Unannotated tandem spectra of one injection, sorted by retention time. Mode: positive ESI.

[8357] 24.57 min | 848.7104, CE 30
60.0809 100
92.0094 84
81.0699 63
524.6107 44
95.0861 43
343.6518 41
214.9987 37
117.0844 36
251.1301 36
104.8985 33
105.0397 30

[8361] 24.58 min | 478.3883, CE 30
88.1117 100

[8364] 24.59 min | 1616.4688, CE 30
832.7357 100
806.7189 56
578.5181 17
556.5278 8
569.4523 6
493.7790 5
1197.2175 5
543.4424 4
321.0960 4
557.5128 4
484.4853 4
250.7399 3
215.1806 3
134.4755 3

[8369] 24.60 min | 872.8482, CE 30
88.1117 100
89.1151 10
95.0852 2
81.0698 2
71.0856 2
67.0542 2
551.4925 2
550.4880 1
92.0103 1
83.0852 1
69.0697 1
91.0543 1
121.1006 1
549.4850 1

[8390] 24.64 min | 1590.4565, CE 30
806.7200 100
807.7270 85
578.5110 19
833.7309 17
696.2938 13
1103.0984 12
1054.6514 11
832.7377 11
375.8318 8
299.6990 8
231.2581 8
205.6179 7
112.2781 6

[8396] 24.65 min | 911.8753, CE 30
102.1275 100
85.1010 3
92.0087 1

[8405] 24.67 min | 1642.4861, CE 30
832.7333 100
833.7382 98
578.5094 11
858.7424 8
556.5303 7
579.5156 7
1070.7706 6
561.2074 6
1436.5945 6
1230.3412 6
1240.1411 6
550.4819 6
484.2059 5
245.0256 4
231.0536 4
171.6533 4
143.6218 3
120.0609 3
143.8064 3
130.5555 3

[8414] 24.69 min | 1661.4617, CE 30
851.7053 100
832.7331 76
597.4855 10
569.4526 9
694.2340 7
575.5057 7
547.4692 7
444.2637 5
356.8359 5
247.7907 5
214.9351 5
192.9538 5
144.4117 4
135.3611 3
119.8795 3

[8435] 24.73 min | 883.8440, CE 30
74.0963 100
92.0098 3
179.1231 2
271.3323 2
100.0058 1

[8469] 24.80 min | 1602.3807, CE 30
826.6946 100
825.6901 96
799.6670 69
800.6736 52
571.4698 19
636.5247 10
355.3689 9
313.1954 8
267.1744 8
203.1945 7
254.3116 7
143.8464 5
128.8413 5
130.4768 5
136.6853 5
117.0308 4

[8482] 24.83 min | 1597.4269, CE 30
549.4880 100
547.4725 35
521.4567 31
523.4692 24
237.2200 10
1080.5544 7
706.1744 7
513.2646 7
310.4177 6
356.4335 5
266.8950 5
211.3529 4
166.0389 4
134.4077 3
137.3899 3
151.4345 3
111.6450 3
121.1010 3

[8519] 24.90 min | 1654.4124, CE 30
851.7080 100
852.7088 98
826.6929 67
825.6954 47
1565.8623 21
1242.5088 20
882.3392 17
940.4120 17
694.2349 17
390.8984 16
476.8293 16
868.3923 16
410.1875 12
210.3581 12
116.6737 8

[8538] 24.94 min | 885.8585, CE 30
88.1117 100
102.1275 4
95.0851 3
262.2522 2
67.0541 2
71.0854 2
92.0073 2
81.0698 2
564.5004 1
703.5205 1
69.0698 1
621.4896 1
442.5095 1
152.1865 1
83.0848 1
296.1618 1
127.0590 1
484.3631 1
92.0120 1

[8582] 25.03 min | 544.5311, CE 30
544.5287 100
95.0856 96
57.0701 90
71.0855 85
81.0702 58
109.1011 50
85.1007 43
69.0700 36
132.0580 36
83.0858 36
159.9519 35
357.1225 33
60.0892 31

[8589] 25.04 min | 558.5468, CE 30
558.5422 100
57.0700 75
95.0853 72
71.0854 51
109.1010 45
83.0852 44
81.0697 39
85.1010 38
344.9236 35
327.8121 31
240.2922 28
67.0541 27
60.0885 27
92.0079 26
225.1629 26
94.9755 25
58.0764 24

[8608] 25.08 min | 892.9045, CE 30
74.0962 100
102.1275 14
88.1117 5
92.0101 3

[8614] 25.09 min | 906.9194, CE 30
88.1117 100
585.5633 2
95.0851 2
71.0854 2
89.1153 2
81.0699 1
91.0538 1
584.5580 1
67.0541 1

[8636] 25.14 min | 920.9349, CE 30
102.1275 100
85.1009 3
103.1307 1

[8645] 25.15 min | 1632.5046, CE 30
842.7946 100
813.6918 90
841.7925 85
814.6926 76
578.5150 27
1468.8970 17
551.1423 16
573.0003 14
415.4090 13
389.7322 12
509.0245 11
272.2714 11
452.2650 11
171.5467 9
115.6624 8
139.9619 7
120.7945 6

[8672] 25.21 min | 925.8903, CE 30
88.1117 100
604.5358 1
71.0854 1
121.1010 1
95.0852 1
81.0698 1
69.0697 1

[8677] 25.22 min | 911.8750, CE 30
74.0963 100
92.0113 2

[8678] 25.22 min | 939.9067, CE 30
102.1275 100
85.1010 3

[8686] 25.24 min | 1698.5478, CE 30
860.7614 100
861.7678 76
606.5372 9
597.4855 9
575.5001 9
556.5381 5
578.5103 5
584.5559 4
720.3163 4
291.0149 3
220.5239 3
326.0927 3
183.7525 3
118.3699 2
137.3347 2

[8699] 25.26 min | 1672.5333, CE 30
860.7617 100
834.7536 61
597.4790 9
578.5101 9
556.5319 6
1336.8390 6
606.5360 5
571.4698 5
348.2147 4
293.0445 4
616.2191 4
350.4313 4
218.2859 3
143.1882 3
122.9771 2

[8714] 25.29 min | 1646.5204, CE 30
835.7588 100
834.7527 96
571.4702 10
549.4889 9
578.5070 9
558.5436 6
556.5336 5
580.5225 5
559.5494 5
986.1617 4
382.1828 3
222.9563 3
217.5455 3
233.2167 3
188.1481 2
127.5342 2

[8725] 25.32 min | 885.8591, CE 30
74.0963 100
92.0098 2

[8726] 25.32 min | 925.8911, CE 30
88.1117 100
81.0698 3
95.0852 3
71.0855 2
67.0542 2
578.5154 2
626.5235 2
69.0697 2
91.0540 2
83.0852 2
109.1009 2
121.1011 1
577.5153 1
92.0113 1
131.0853 1
652.5322 1
97.1009 1
105.0697 1
135.1167 1

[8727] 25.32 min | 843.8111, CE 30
92.0121 100
92.0057 55
637.1627 27
490.0434 25
271.8455 23
782.6736 23
288.9581 22
120.8965 22
140.8204 22
461.3375 22
112.8763 21
342.1540 21
274.2482 21
221.9833 20

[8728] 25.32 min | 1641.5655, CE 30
549.4886 100
556.5308 100
558.5472 91
530.5170 9
237.2202 8
584.5619 8
556.6132 7
549.5695 7
121.1000 7
1277.8173 6
135.1154 6
831.7809 5
482.6895 5
1053.8416 5
702.9443 5
271.3510 5
543.1871 5
315.8441 5
355.6897 4
265.9093 4
137.1312 4
123.1159 3
325.5619 3
214.9906 3
217.6044 3
130.9028 3
128.3286 2
128.8714 2

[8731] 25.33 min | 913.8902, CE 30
102.1275 100
74.0960 3
85.1009 2

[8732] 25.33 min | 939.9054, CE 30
102.1275 100
92.0083 2
85.1007 2

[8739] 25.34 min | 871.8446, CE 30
92.0082 100
762.3167 55
143.8411 42
143.8961 42
74.8847 35

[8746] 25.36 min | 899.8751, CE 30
88.1117 100
578.5206 2
81.0698 2
71.0856 2
95.0854 2
83.0852 2
119.0849 1
109.1006 1
131.0853 1
203.1790 1
92.0072 1
91.0542 1
577.5139 1
93.0697 1
121.1009 1

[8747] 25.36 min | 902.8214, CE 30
88.1117 100
89.1150 25
92.0065 7
92.0126 6
90.0913 4
705.5133 2
67.0537 2
310.3840 2
90.1188 2
383.0517 2
216.0996 2
597.4639 2
245.1558 2
95.0844 2
71.0852 1

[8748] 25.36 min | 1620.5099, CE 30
834.7524 100
808.7319 56
1085.2977 11
578.5167 10
401.2743 8
595.9012 7
324.5166 7
343.1219 6
219.7978 6
288.5392 5
180.4626 5
174.1877 5
144.3899 5
121.0144 4
131.5963 4
120.5859 4

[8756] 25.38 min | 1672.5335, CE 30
861.7661 100
860.7603 94
834.7527 59
835.7607 59
1085.2209 19
505.6332 15
547.0231 15
581.4772 15
420.2106 14
436.1260 13
242.7208 13
138.8595 11
178.6687 10
147.5477 9
213.4958 9

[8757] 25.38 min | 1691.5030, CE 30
879.7437 100
880.7396 67
834.7595 49
835.7615 31
597.4852 24
598.4964 16
860.7641 14
1259.8379 12
833.6468 11
684.1851 10
225.4868 7
173.7527 7
178.1348 6
138.3518 6
123.4436 5
128.6857 5

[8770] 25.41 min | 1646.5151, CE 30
834.7523 100
571.4681 10
693.8273 10
694.8593 10
860.7625 9
833.7499 8
698.0746 8
381.6364 7
543.7505 7
173.9223 5
126.8687 4

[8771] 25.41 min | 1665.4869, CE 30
853.7178 100
834.7544 91
854.7267 70
835.7672 67
880.7465 37
597.4745 22
572.4752 17
598.4897 16
428.7080 14
290.6400 12
407.3356 12
189.8123 12
344.3811 11
174.1837 10
174.3175 9
205.0586 9

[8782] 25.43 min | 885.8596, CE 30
74.0963 100
92.0104 2
100.1125 1
92.0049 1

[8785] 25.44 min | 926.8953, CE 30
88.1117 100
89.1152 8
95.0853 3
83.0855 3
696.7886 3
874.0505 3
484.2318 2
109.1006 2
135.1174 2
81.0697 2
457.1595 2
68.0246 2
126.9312 2

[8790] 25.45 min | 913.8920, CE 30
102.1274 100
92.0099 4
74.0961 4
88.1117 2
85.1010 2
834.0361 1

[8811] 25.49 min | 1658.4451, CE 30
853.7216 100
854.7306 95
827.7068 56
828.7078 52
571.4698 22
572.4697 11
549.4890 11
597.4855 9
599.5002 8
697.9197 7
1514.4308 7
482.2978 7
285.9034 6
556.0909 6
581.9030 6
278.1761 5
272.5644 5
272.5388 5
272.1863 4
209.5805 4
178.2147 4

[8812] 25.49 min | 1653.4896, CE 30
549.4881 100
577.5148 38
575.5045 35
551.4986 22
135.1160 5
239.2355 5
1569.8927 5
1098.2170 5
215.0294 3
149.1318 3
237.2193 3
271.0570 3
212.7496 3
213.0084 2
192.1639 2
180.0506 2
187.8009 2
123.1159 2
126.7656 2
136.9974 2

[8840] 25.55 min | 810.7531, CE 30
530.5173 100
92.0072 77
184.0744 65
95.0856 60
537.5566 41
551.4998 39
243.3045 38
663.1947 36
478.0771 35
663.2923 34
71.0855 34
271.7441 30
85.1013 28
97.9026 25
66.9356 25

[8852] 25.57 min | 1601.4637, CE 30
549.4875 100
551.5029 80
523.4700 77
550.4900 50
552.5056 38
524.4760 38
1017.6304 11
1507.7643 11
239.2372 11
1089.6359 10
1530.1130 10
1141.0914 10
483.9681 10
599.3452 9
330.8313 9
508.9365 8
480.9076 8
538.1544 8
299.2402 7
390.2102 7
203.6034 7
146.4893 6
152.7624 6
123.1157 5

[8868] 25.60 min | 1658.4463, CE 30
853.7204 100
854.7256 76
827.7050 67
828.7118 59
597.4815 17
571.4691 15
1500.6320 12
549.4899 11
572.4742 10
615.8420 10
760.6792 9
284.8273 9
331.9767 8
268.9447 7
210.8506 7
165.6245 6
139.6637 5
121.6609 5
137.4764 5

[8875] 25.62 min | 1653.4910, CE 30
549.4893 100
551.5050 85
577.5235 81
578.5236 76
1088.3617 71
812.4894 66
848.7881 64
272.1095 57
156.4885 37
151.4081 34
124.6852 30

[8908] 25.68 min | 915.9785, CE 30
88.1118 100
92.0073 2
71.0854 2
89.1150 2

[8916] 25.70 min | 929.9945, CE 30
102.1274 100
85.1009 4
92.0090 3
103.1308 1
380.7955 1

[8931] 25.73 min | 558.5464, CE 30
558.5428 100
57.0698 81
95.0852 79
109.1010 61
81.0698 56
71.0854 45
92.0073 37
85.1013 34
60.0889 32
215.0485 31
74.1042 29
69.0698 29
392.7373 26
67.0541 26
109.0632 25
83.0855 24
146.9791 21

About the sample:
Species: Mus musculus
MS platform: Thermo Q Exactive Orbitrap
Genotype: Bckdha knockout
Material: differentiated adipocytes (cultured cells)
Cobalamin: 500 nM
Strain: 3T3-L1
Time: 96 h
Dose: 100 uM
Treatment: iso-FA 16:0[D7] tracer
Project: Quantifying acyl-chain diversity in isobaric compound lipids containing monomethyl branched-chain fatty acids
